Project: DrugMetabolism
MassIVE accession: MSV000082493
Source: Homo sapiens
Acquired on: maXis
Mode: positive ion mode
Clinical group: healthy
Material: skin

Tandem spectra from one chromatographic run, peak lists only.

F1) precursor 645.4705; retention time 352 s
mz[99.0773]=14;mz[108.0819]=42;mz[115.0710]=15;mz[117.0876]=100;mz[137.1038]=37;
mz[157.1217]=14;mz[159.1297]=9;mz[166.1254]=11;mz[171.0144]=8;mz[175.1297]=66;
mz[195.1411]=11;mz[204.1536]=11;mz[233.1723]=16;mz[337.1082]=13;mz[367.2649]=9;
mz[391.2995]=11;mz[483.3644]=12;mz[643.4636]=21

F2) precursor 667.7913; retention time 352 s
mz[117.0873]=11;mz[157.1200]=4;mz[194.1049]=7;mz[297.1404]=5;mz[323.1365]=4;
mz[365.1150]=4;mz[379.2553]=4;mz[423.3557]=4;mz[427.3904]=6;mz[643.5828]=5;
mz[659.1880]=4;mz[664.4561]=7;mz[664.5241]=4;mz[665.4012]=5;mz[665.4531]=16;
mz[665.5150]=4;mz[665.7861]=4;mz[667.7890]=100

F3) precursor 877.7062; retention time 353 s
mz[89.0557]=8;mz[101.0626]=9;mz[114.1345]=9;mz[250.0670]=9;mz[275.1945]=8;
mz[291.1607]=8;mz[379.0560]=8;mz[439.3561]=100;mz[440.3587]=34;mz[441.3277]=10;
mz[483.3366]=10;mz[758.5460]=8;mz[819.5577]=9;mz[834.5818]=8;mz[874.3065]=10;
mz[874.5704]=8;mz[875.5648]=12;mz[875.6018]=12

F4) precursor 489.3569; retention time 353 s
mz[137.1255]=8;mz[142.0928]=9;mz[173.0773]=17;mz[209.1237]=7;mz[217.1576]=8;
mz[233.1140]=65;mz[235.1321]=11;mz[291.0408]=9;mz[331.2632]=6;mz[373.2505]=9;
mz[421.8373]=7;mz[427.3200]=8;mz[439.3575]=9;mz[452.3242]=9;mz[471.2528]=13;
mz[473.4383]=7;mz[487.3554]=40;mz[489.3525]=100

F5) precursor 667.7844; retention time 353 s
mz[87.0371]=4;mz[108.0811]=7;mz[117.0862]=8;mz[127.1486]=4;mz[186.1248]=3;
mz[244.1619]=5;mz[311.2912]=6;mz[429.0894]=4;mz[451.0204]=3;mz[498.9947]=4;
mz[505.3279]=3;mz[526.4086]=3;mz[532.3934]=3;mz[552.3315]=3;mz[664.3044]=4;
mz[664.4720]=5;mz[665.4346]=10;mz[667.7869]=100

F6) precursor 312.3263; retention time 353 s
mz[99.0420]=2;mz[123.0377]=3;mz[139.0770]=3;mz[148.9595]=2;mz[149.0540]=12;
mz[165.0861]=3;mz[171.1108]=2;mz[172.1684]=2;mz[181.0442]=4;mz[205.2133]=3;
mz[218.1474]=2;mz[237.1060]=3;mz[251.0104]=3;mz[255.1787]=2;mz[294.2454]=3;
mz[295.2276]=2;mz[295.3144]=2;mz[312.3281]=100

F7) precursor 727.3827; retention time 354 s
mz[337.1055]=100;mz[338.1066]=23;mz[339.1127]=5;mz[413.2583]=6;mz[724.9590]=7

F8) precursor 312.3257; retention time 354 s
mz[109.1010]=6;mz[115.9590]=4;mz[117.9560]=9;mz[118.9766]=8;mz[122.9626]=9;
mz[125.0141]=5;mz[149.0584]=45;mz[165.1054]=9;mz[191.1040]=6;mz[205.1652]=7;
mz[205.1916]=7;mz[211.1613]=5;mz[215.1671]=5;mz[222.1065]=6;mz[229.0022]=5;
mz[294.2472]=8;mz[310.3560]=8;mz[312.3278]=100

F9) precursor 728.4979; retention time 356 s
mz[81.0262]=3;mz[117.0868]=4;mz[166.1246]=3;mz[175.1312]=4;mz[186.1164]=5;
mz[214.9910]=3;mz[215.1429]=3;mz[233.1719]=6;mz[320.2400]=3;mz[337.1056]=7;
mz[399.2322]=3;mz[563.3798]=3;mz[717.9997]=3;mz[724.9714]=5;mz[725.4001]=3;
mz[726.3623]=3;mz[726.5223]=3;mz[728.4963]=100

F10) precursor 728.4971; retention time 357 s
mz[115.0693]=3;mz[117.0891]=4;mz[137.0973]=3;mz[175.1305]=3;mz[186.1238]=4;
mz[233.1709]=5;mz[291.2207]=2;mz[293.1808]=3;mz[317.2159]=3;mz[337.1065]=6;
mz[365.1390]=5;mz[423.3563]=6;mz[545.3530]=3;mz[622.4172]=4;mz[703.6721]=3;
mz[717.5114]=3;mz[724.9576]=3;mz[728.4972]=100

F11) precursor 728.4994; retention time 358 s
mz[117.0864]=4;mz[148.1080]=3;mz[157.1142]=4;mz[166.1232]=6;mz[175.1301]=7;
mz[176.7870]=4;mz[190.1147]=3;mz[244.1663]=6;mz[337.0997]=6;mz[389.2527]=3;
mz[411.2277]=3;mz[423.3597]=3;mz[506.3348]=3;mz[725.4921]=4;mz[726.0212]=7;
mz[726.5066]=5;mz[726.9784]=5;mz[728.4956]=100

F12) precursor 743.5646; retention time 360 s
mz[108.0820]=1;mz[117.0886]=1;mz[145.1186]=5;mz[146.1275]=2;mz[149.0448]=1;
mz[161.1128]=1;mz[201.0469]=1;mz[208.2123]=1;mz[233.1725]=1;mz[257.2214]=1;
mz[315.1116]=1;mz[335.1509]=1;mz[355.0616]=1;mz[356.9969]=1;mz[741.4585]=1;
mz[741.5363]=1;mz[741.5783]=3;mz[743.5650]=100

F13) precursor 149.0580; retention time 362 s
mz[105.0272]=11;mz[116.9790]=5;mz[124.9614]=5;mz[149.0572]=100

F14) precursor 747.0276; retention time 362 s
mz[108.0824]=6;mz[117.0868]=7;mz[175.1301]=8;mz[186.1231]=18;mz[206.1428]=10;
mz[215.1476]=8;mz[273.1865]=12;mz[291.2187]=6;mz[389.2550]=8;mz[447.2954]=10;
mz[505.3358]=12;mz[716.9551]=5;mz[737.4958]=9;mz[743.5665]=100;mz[744.5671]=71;
mz[744.8431]=34;mz[745.1766]=43;mz[745.5150]=39

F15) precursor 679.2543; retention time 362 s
mz[337.1037]=39;mz[338.1083]=10;mz[365.1371]=100;mz[366.1379]=24;mz[677.4550]=8

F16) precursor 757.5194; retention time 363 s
mz[99.0742]=5;mz[117.0884]=6;mz[155.0874]=5;mz[175.1329]=15;mz[195.1434]=5;
mz[233.1720]=8;mz[244.1674]=6;mz[276.2000]=4;mz[337.1034]=14;mz[365.1482]=5;
mz[406.7465]=4;mz[413.6603]=4;mz[447.3005]=5;mz[518.4003]=5;mz[703.7001]=7;
mz[753.5588]=7;mz[755.5329]=8;mz[757.5187]=100

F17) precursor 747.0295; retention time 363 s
mz[117.0858]=29;mz[157.1068]=20;mz[175.1321]=37;mz[177.1158]=17;mz[186.1226]=85;
mz[206.1400]=23;mz[215.1450]=42;mz[233.1665]=17;mz[235.1574]=19;mz[244.1648]=27;
mz[273.1900]=51;mz[302.7136]=17;mz[331.2273]=15;mz[447.2945]=31;mz[563.3771]=16;
mz[744.8444]=55;mz[745.1755]=100;mz[745.5118]=47

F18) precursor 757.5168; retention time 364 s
mz[108.0813]=5;mz[175.1303]=10;mz[186.1211]=2;mz[215.1474]=2;mz[224.1636]=2;
mz[244.1827]=3;mz[281.2883]=2;mz[337.1044]=4;mz[365.1308]=5;mz[415.2567]=2;
mz[587.2590]=2;mz[625.0262]=3;mz[753.4727]=2;mz[753.5444]=4;mz[755.0439]=5;
mz[755.4871]=6;mz[755.5635]=4;mz[757.5148]=100

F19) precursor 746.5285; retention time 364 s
mz[99.0750]=31;mz[117.0857]=73;mz[157.1201]=32;mz[175.1264]=33;mz[186.1225]=74;
mz[215.1433]=100;mz[233.1734]=48;mz[244.1641]=62;mz[273.1875]=51;mz[302.2083]=35;
mz[331.2242]=42;mz[331.7318]=31;mz[389.2477]=75;mz[447.3038]=49;mz[505.3347]=38;
mz[563.3742]=49;mz[621.4139]=39;mz[744.8426]=66

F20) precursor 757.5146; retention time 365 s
mz[115.0755]=2;mz[117.0868]=4;mz[157.1239]=3;mz[166.1257]=2;mz[175.1333]=4;
mz[233.1668]=2;mz[239.7996]=2;mz[273.1850]=5;mz[337.1056]=5;mz[338.1066]=2;
mz[351.2376]=2;mz[445.2513]=2;mz[447.2879]=3;mz[486.2805]=2;mz[599.4602]=2;
mz[755.0457]=3;mz[755.5362]=5;mz[757.5182]=100

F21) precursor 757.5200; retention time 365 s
mz[99.0780]=3;mz[108.0823]=5;mz[117.0861]=5;mz[137.1002]=2;mz[161.1156]=2;
mz[175.1298]=2;mz[244.1646]=3;mz[337.1029]=8;mz[375.7386]=2;mz[389.2520]=3;
mz[400.2406]=2;mz[746.5270]=2;mz[753.5112]=2;mz[755.0626]=2;mz[755.5081]=4;
mz[755.6223]=2;mz[755.8446]=2;mz[757.5195]=100

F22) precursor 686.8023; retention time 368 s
mz[99.0768]=10;mz[204.1470]=11;mz[214.1217]=12;mz[251.1261]=14;mz[254.1788]=16;
mz[337.1701]=13;mz[369.1803]=10;mz[411.3619]=10;mz[466.3078]=11;mz[512.2983]=14;
mz[549.0196]=11;mz[644.9515]=12;mz[663.9545]=11;mz[667.4868]=18;mz[683.5630]=18;
mz[684.5823]=10;mz[685.1468]=10;mz[686.8051]=100

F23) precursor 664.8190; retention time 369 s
mz[87.0387]=18;mz[99.0716]=13;mz[108.0829]=35;mz[115.0689]=19;mz[117.0859]=100;
mz[137.1049]=15;mz[166.1240]=35;mz[173.1252]=21;mz[175.1305]=32;mz[233.1713]=59;
mz[349.2510]=23;mz[351.1736]=15;mz[365.1313]=16;mz[423.3607]=29;mz[551.3206]=14;
mz[607.3871]=22;mz[661.4607]=13;mz[662.3663]=17

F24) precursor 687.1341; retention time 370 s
mz[115.0725]=23;mz[117.0886]=12;mz[174.0686]=10;mz[185.1112]=10;mz[228.1451]=11;
mz[337.1018]=12;mz[363.9208]=11;mz[364.2596]=14;mz[383.2677]=10;mz[405.2160]=10;
mz[409.3763]=12;mz[443.0981]=10;mz[525.3445]=13;mz[667.4471]=10;mz[684.4620]=11;
mz[685.4261]=16;mz[685.5190]=16;mz[687.1397]=100

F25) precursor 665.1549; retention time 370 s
mz[99.0758]=21;mz[108.0822]=65;mz[115.0715]=41;mz[117.0870]=100;mz[166.1253]=45;
mz[175.1320]=60;mz[176.1353]=26;mz[195.1465]=16;mz[204.1523]=31;mz[233.1752]=45;
mz[291.2161]=33;mz[337.0985]=25;mz[351.1821]=29;mz[365.1368]=33;mz[551.3231]=19;
mz[661.4608]=30;mz[661.9598]=18;mz[663.4626]=56

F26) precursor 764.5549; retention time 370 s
mz[101.0907]=15;mz[108.0830]=53;mz[115.0709]=42;mz[117.0861]=51;mz[137.1049]=40;
mz[166.1286]=18;mz[175.1336]=35;mz[177.1143]=18;mz[204.1504]=17;mz[224.1657]=17;
mz[233.1749]=100;mz[291.2129]=18;mz[320.2376]=15;mz[407.3015]=20;mz[425.3673]=20;
mz[657.4723]=16;mz[761.5291]=27;mz[762.5405]=17

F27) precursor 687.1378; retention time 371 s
mz[117.0861]=8;mz[137.1018]=11;mz[204.1556]=8;mz[243.1773]=7;mz[247.8316]=8;
mz[282.2746]=8;mz[337.1067]=7;mz[365.1236]=9;mz[371.1007]=7;mz[380.2686]=7;
mz[397.3823]=9;mz[448.2831]=10;mz[549.4575]=7;mz[554.8752]=7;mz[683.4957]=10;
mz[684.3415]=7;mz[685.4567]=19;mz[687.1385]=100

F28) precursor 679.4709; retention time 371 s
mz[99.0744]=5;mz[117.0866]=4;mz[248.1596]=6;mz[337.1033]=49;mz[338.1111]=7;
mz[365.1354]=100;mz[366.1372]=30;mz[379.2456]=4;mz[409.7755]=5;mz[496.3294]=4;
mz[553.3635]=4;mz[677.5007]=4

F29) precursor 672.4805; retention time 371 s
mz[87.0357]=17;mz[99.0752]=25;mz[108.0807]=100;mz[115.0707]=29;mz[117.0866]=36;
mz[137.1121]=31;mz[157.1160]=18;mz[175.1309]=26;mz[195.8031]=36;mz[205.1955]=25;
mz[215.1472]=48;mz[233.1801]=16;mz[254.2020]=21;mz[273.1897]=18;mz[427.2993]=19;
mz[447.2925]=20;mz[505.3344]=18;mz[563.3807]=17

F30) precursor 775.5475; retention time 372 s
mz[99.0764]=47;mz[117.0885]=57;mz[157.1198]=41;mz[175.1296]=60;mz[177.1181]=39;
mz[186.1229]=60;mz[215.1437]=88;mz[233.1711]=55;mz[244.1662]=73;mz[273.1853]=81;
mz[302.2091]=100;mz[302.7075]=73;mz[331.2197]=45;mz[389.2598]=45;mz[447.2971]=57;
mz[505.3333]=65;mz[563.3812]=56;mz[679.4620]=58

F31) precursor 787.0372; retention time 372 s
mz[166.1247]=3;mz[175.1273]=3;mz[237.1683]=3;mz[337.1088]=3;mz[365.1376]=21;
mz[366.1377]=6;mz[505.3426]=3;mz[679.4615]=4;mz[783.1653]=4;mz[783.5334]=29;
mz[783.6379]=3;mz[783.8663]=17;mz[784.0693]=6;mz[784.2026]=12;mz[784.5790]=11;
mz[785.0651]=5;mz[785.5336]=24;mz[787.0419]=100

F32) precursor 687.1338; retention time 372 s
mz[108.0805]=5;mz[115.0830]=6;mz[117.0856]=9;mz[175.1312]=9;mz[247.8271]=5;
mz[287.1925]=7;mz[307.0967]=6;mz[409.7851]=5;mz[583.3902]=7;mz[603.4294]=7;
mz[649.6356]=6;mz[684.5468]=6;mz[684.6843]=8;mz[685.1244]=5;mz[685.3979]=7;
mz[685.4689]=8;mz[685.5818]=7;mz[687.1350]=100

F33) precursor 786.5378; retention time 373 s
mz[99.0782]=2;mz[101.0907]=2;mz[115.0703]=3;mz[117.0870]=2;mz[197.1226]=2;
mz[337.0968]=4;mz[338.1093]=3;mz[365.1348]=6;mz[563.3780]=3;mz[604.5302]=2;
mz[737.4944]=1;mz[783.5422]=11;mz[783.8679]=19;mz[784.0577]=4;mz[784.2036]=10;
mz[784.5382]=8;mz[784.8702]=1;mz[786.5408]=100

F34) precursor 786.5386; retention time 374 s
mz[175.1302]=3;mz[215.1458]=2;mz[233.1765]=2;mz[273.1901]=3;mz[313.1932]=1;
mz[337.1022]=2;mz[365.1350]=4;mz[366.1365]=2;mz[621.4238]=2;mz[749.4543]=2;
mz[783.5428]=9;mz[783.8731]=7;mz[784.0532]=4;mz[784.2048]=11;mz[784.3382]=2;
mz[784.5504]=6;mz[784.8792]=3;mz[786.5388]=100

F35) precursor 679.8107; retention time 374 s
mz[117.0885]=4;mz[247.8257]=6;mz[273.1852]=4;mz[337.1060]=40;mz[338.1176]=7;
mz[365.1374]=100;mz[366.1388]=19;mz[603.4455]=5;mz[677.4651]=5

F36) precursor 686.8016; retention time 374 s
mz[117.0903]=5;mz[120.0995]=4;mz[137.1086]=5;mz[155.0788]=4;mz[166.1261]=8;
mz[186.1235]=5;mz[193.7705]=4;mz[233.1769]=4;mz[262.2007]=4;mz[282.2782]=5;
mz[286.8615]=7;mz[363.9138]=7;mz[380.2524]=7;mz[483.2384]=5;mz[517.3875]=7;
mz[531.3348]=4;mz[665.5026]=4;mz[686.8022]=100

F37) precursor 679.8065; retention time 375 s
mz[233.1718]=4;mz[267.1697]=4;mz[337.1048]=55;mz[338.1100]=10;mz[365.1366]=100;
mz[366.1388]=22;mz[380.2461]=5;mz[409.2693]=5;mz[438.2885]=4;mz[438.7910]=5

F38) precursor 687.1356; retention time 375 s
mz[115.0757]=5;mz[117.0839]=9;mz[156.0792]=4;mz[157.1191]=4;mz[175.0885]=3;
mz[175.1324]=8;mz[233.1719]=7;mz[248.1570]=4;mz[343.1226]=3;mz[351.7263]=3;
mz[363.9113]=4;mz[408.2468]=4;mz[575.2148]=3;mz[603.4404]=4;mz[684.6388]=4;
mz[685.4200]=9;mz[685.4893]=9;mz[687.1341]=100

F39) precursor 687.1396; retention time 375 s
mz[115.0700]=3;mz[117.0883]=7;mz[166.1263]=4;mz[175.1349]=9;mz[221.1151]=3;
mz[233.1763]=7;mz[365.1344]=3;mz[447.2906]=3;mz[467.3035]=5;mz[505.3335]=3;
mz[561.3387]=3;mz[563.3792]=3;mz[603.4452]=6;mz[603.4969]=3;mz[604.4617]=7;
mz[685.4343]=7;mz[685.4976]=3;mz[687.1373]=100

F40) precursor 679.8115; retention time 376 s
mz[206.1351]=5;mz[215.1404]=5;mz[267.1775]=7;mz[302.2023]=5;mz[305.8802]=6;
mz[337.1036]=45;mz[338.1120]=10;mz[365.1362]=100;mz[366.1380]=26;mz[409.2655]=5;
mz[447.3047]=4;mz[467.8059]=5

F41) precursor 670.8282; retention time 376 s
mz[108.0819]=37;mz[115.0702]=26;mz[117.0866]=59;mz[137.1027]=41;mz[166.1226]=36;
mz[175.1313]=100;mz[186.1206]=20;mz[195.1456]=54;mz[206.1402]=18;mz[215.1481]=34;
mz[233.1777]=22;mz[259.8489]=16;mz[389.2464]=28;mz[389.2742]=16;mz[447.2969]=28;
mz[455.3126]=15;mz[563.3771]=16;mz[668.5500]=19

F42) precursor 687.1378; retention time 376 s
mz[99.0799]=4;mz[117.0857]=11;mz[137.1044]=6;mz[157.1218]=5;mz[175.1296]=4;
mz[233.1727]=5;mz[273.1920]=4;mz[325.2198]=5;mz[331.2217]=6;mz[337.1062]=4;
mz[365.1445]=4;mz[502.8272]=4;mz[603.4154]=4;mz[603.4449]=6;mz[604.4484]=10;
mz[684.6243]=5;mz[685.4329]=9;mz[687.1346]=100

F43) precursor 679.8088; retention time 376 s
mz[186.1218]=4;mz[302.2086]=4;mz[337.1049]=36;mz[338.1084]=11;mz[365.1353]=100;
mz[366.1378]=24;mz[380.2480]=6;mz[409.2712]=5;mz[438.2843]=6;mz[467.3069]=5;
mz[603.4584]=5

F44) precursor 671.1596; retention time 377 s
mz[87.0392]=25;mz[99.0769]=40;mz[108.0801]=67;mz[115.0702]=28;mz[117.0862]=100;
mz[137.1050]=24;mz[166.1269]=34;mz[175.1313]=63;mz[195.8038]=60;mz[233.1815]=31;
mz[244.1650]=34;mz[264.1823]=25;mz[273.1860]=28;mz[291.2113]=24;mz[389.2447]=33;
mz[447.2956]=25;mz[563.3710]=33;mz[667.4455]=42

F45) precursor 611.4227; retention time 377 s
mz[143.0802]=11;mz[149.0548]=8;mz[205.1960]=14;mz[249.0887]=9;mz[326.1698]=9;
mz[338.1076]=7;mz[366.1446]=9;mz[375.0066]=10;mz[383.7521]=7;mz[407.3717]=8;
mz[425.3699]=16;mz[449.2397]=8;mz[607.4584]=11;mz[608.5191]=12;mz[609.4439]=12;
mz[609.4716]=19;mz[609.5078]=20;mz[611.4241]=100

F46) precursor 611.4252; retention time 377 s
mz[98.0851]=6;mz[123.0788]=6;mz[139.1074]=7;mz[159.0856]=6;mz[176.1298]=8;
mz[189.1063]=6;mz[205.1982]=10;mz[235.2708]=7;mz[277.1770]=8;mz[335.2574]=7;
mz[338.1141]=6;mz[405.3426]=7;mz[425.3833]=10;mz[542.3095]=9;mz[606.5511]=7;
mz[609.4265]=12;mz[609.5018]=34;mz[611.4208]=100

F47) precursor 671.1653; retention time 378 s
mz[99.0767]=55;mz[108.0832]=72;mz[117.0875]=100;mz[137.1054]=79;mz[157.1177]=23;
mz[166.1239]=73;mz[175.1290]=49;mz[186.1198]=48;mz[195.1450]=38;mz[195.8039]=43;
mz[215.1478]=39;mz[233.1744]=64;mz[244.1630]=28;mz[331.2079]=30;mz[349.2587]=22;
mz[389.2536]=37;mz[447.2934]=30;mz[505.3411]=36

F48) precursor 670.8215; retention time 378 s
mz[99.0766]=47;mz[101.0908]=31;mz[108.0816]=100;mz[117.0872]=79;mz[137.1050]=36;
mz[157.1201]=26;mz[166.1250]=32;mz[175.1304]=59;mz[186.1271]=31;mz[195.1465]=40;
mz[196.1335]=23;mz[204.1540]=25;mz[215.1449]=58;mz[233.1750]=57;mz[253.8455]=23;
mz[331.2116]=22;mz[389.2493]=30;mz[621.4240]=30

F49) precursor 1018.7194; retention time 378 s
mz[175.1307]=22;mz[235.1696]=35;mz[242.1060]=33;mz[329.2093]=22;mz[337.1024]=27;
mz[476.8429]=39;mz[661.5715]=25;mz[668.6154]=22;mz[685.4039]=23;mz[795.5587]=31;
mz[811.8362]=34;mz[853.5106]=25;mz[921.7172]=25;mz[972.6008]=36;mz[999.1862]=24;
mz[1013.0355]=32;mz[1015.7874]=23;mz[1016.7327]=100

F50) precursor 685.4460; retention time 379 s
mz[117.0853]=88;mz[163.0754]=32;mz[175.1350]=36;mz[193.7723]=100;mz[215.1358]=34;
mz[271.8380]=32;mz[273.1853]=40;mz[328.1833]=32;mz[337.1093]=32;mz[366.1395]=32;
mz[386.2267]=33;mz[389.2621]=37;mz[496.8343]=43;mz[574.3958]=56;mz[597.3140]=44;
mz[603.4540]=75;mz[643.1675]=32;mz[682.4689]=36

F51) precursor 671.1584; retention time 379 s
mz[81.0262]=18;mz[87.0374]=45;mz[99.0758]=24;mz[101.0920]=22;mz[108.0820]=53;
mz[117.0870]=100;mz[137.1041]=45;mz[157.1166]=26;mz[166.1268]=32;mz[175.1318]=69;
mz[195.1455]=39;mz[215.1447]=24;mz[224.1695]=27;mz[233.1922]=24;mz[273.1911]=21;
mz[505.3292]=19;mz[563.3751]=37;mz[621.4236]=30

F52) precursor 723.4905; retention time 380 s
mz[99.0766]=11;mz[117.0889]=22;mz[233.1704]=8;mz[383.1407]=17;mz[439.2018]=16;
mz[440.2055]=7;mz[495.2697]=42;mz[551.3292]=44;mz[552.3212]=10;mz[607.3898]=46;
mz[608.3953]=15;mz[609.3935]=7;mz[649.4188]=6;mz[663.4513]=100;mz[664.4589]=44;
mz[665.4573]=14;mz[685.4344]=38;mz[686.4434]=14

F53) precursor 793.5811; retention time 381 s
mz[115.0719]=9;mz[117.0880]=18;mz[137.1034]=15;mz[145.1183]=100;mz[146.1226]=9;
mz[157.1191]=10;mz[166.1294]=6;mz[175.1289]=28;mz[176.1344]=8;mz[204.1518]=16;
mz[217.1792]=15;mz[233.1762]=16;mz[262.2043]=7;mz[289.2358]=12;mz[291.2149]=15;
mz[337.1088]=7;mz[378.2728]=8;mz[455.2358]=10

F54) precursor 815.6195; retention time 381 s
mz[145.1215]=19;mz[146.1239]=4;mz[175.1336]=5;mz[185.1125]=3;mz[302.2002]=4;
mz[327.1980]=3;mz[331.2043]=4;mz[337.0958]=6;mz[539.3206]=3;mz[563.3663]=3;
mz[772.7266]=3;mz[785.9904]=3;mz[812.5865]=6;mz[813.0767]=10;mz[813.3605]=4;
mz[813.5694]=4;mz[814.0763]=4;mz[815.6215]=100

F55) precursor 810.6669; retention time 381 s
mz[117.0883]=8;mz[145.1195]=100;mz[146.1223]=11;mz[177.1147]=8;mz[217.1729]=8;
mz[289.2407]=11;mz[290.2434]=8;mz[433.3414]=12;mz[434.3639]=8;mz[506.4074]=9;
mz[525.3577]=9;mz[563.3754]=9;mz[564.3814]=10;mz[737.5040]=12;mz[793.6431]=8;
mz[808.6782]=9;mz[808.8151]=8;mz[810.6678]=10

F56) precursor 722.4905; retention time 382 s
mz[117.0888]=4;mz[383.1397]=5;mz[439.2054]=5;mz[495.2686]=18;mz[496.2736]=4;
mz[551.3295]=30;mz[552.3359]=7;mz[607.3893]=49;mz[608.3981]=19;mz[663.4524]=100;
mz[664.4537]=44;mz[665.4626]=10;mz[685.4378]=27;mz[686.4465]=7

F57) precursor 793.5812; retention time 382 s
mz[99.0773]=19;mz[108.0822]=53;mz[115.0704]=34;mz[117.0874]=96;mz[137.1034]=28;
mz[145.1192]=100;mz[157.1210]=22;mz[166.1250]=30;mz[175.1307]=99;mz[204.1519]=33;
mz[233.1734]=67;mz[262.1985]=62;mz[291.2161]=38;mz[309.2210]=23;mz[367.2702]=21;
mz[425.3185]=18;mz[465.3372]=19;mz[483.3530]=18

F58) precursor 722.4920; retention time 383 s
mz[383.1377]=5;mz[439.2050]=14;mz[495.2652]=23;mz[496.2667]=8;mz[551.3300]=33;
mz[552.3306]=11;mz[607.3907]=46;mz[608.3950]=20;mz[609.3972]=4;mz[663.4540]=100;
mz[664.4577]=52;mz[665.4619]=10;mz[685.4340]=22;mz[686.4323]=7

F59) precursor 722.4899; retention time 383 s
mz[383.1385]=5;mz[439.2049]=7;mz[495.2661]=22;mz[496.2715]=10;mz[551.3292]=37;
mz[552.3303]=10;mz[607.3921]=46;mz[608.3950]=19;mz[609.4009]=5;mz[663.4544]=100;
mz[664.4570]=46;mz[665.4633]=7;mz[685.4393]=22

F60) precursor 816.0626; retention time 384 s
mz[87.0392]=3;mz[149.0740]=2;mz[175.1077]=2;mz[175.1299]=2;mz[215.1473]=2;
mz[233.1733]=2;mz[301.2128]=2;mz[302.2046]=3;mz[345.2455]=2;mz[389.2649]=3;
mz[652.6029]=5;mz[663.4586]=4;mz[778.1652]=3;mz[813.0797]=5;mz[813.5869]=4;
mz[814.1309]=4;mz[814.5611]=10;mz[816.0638]=100
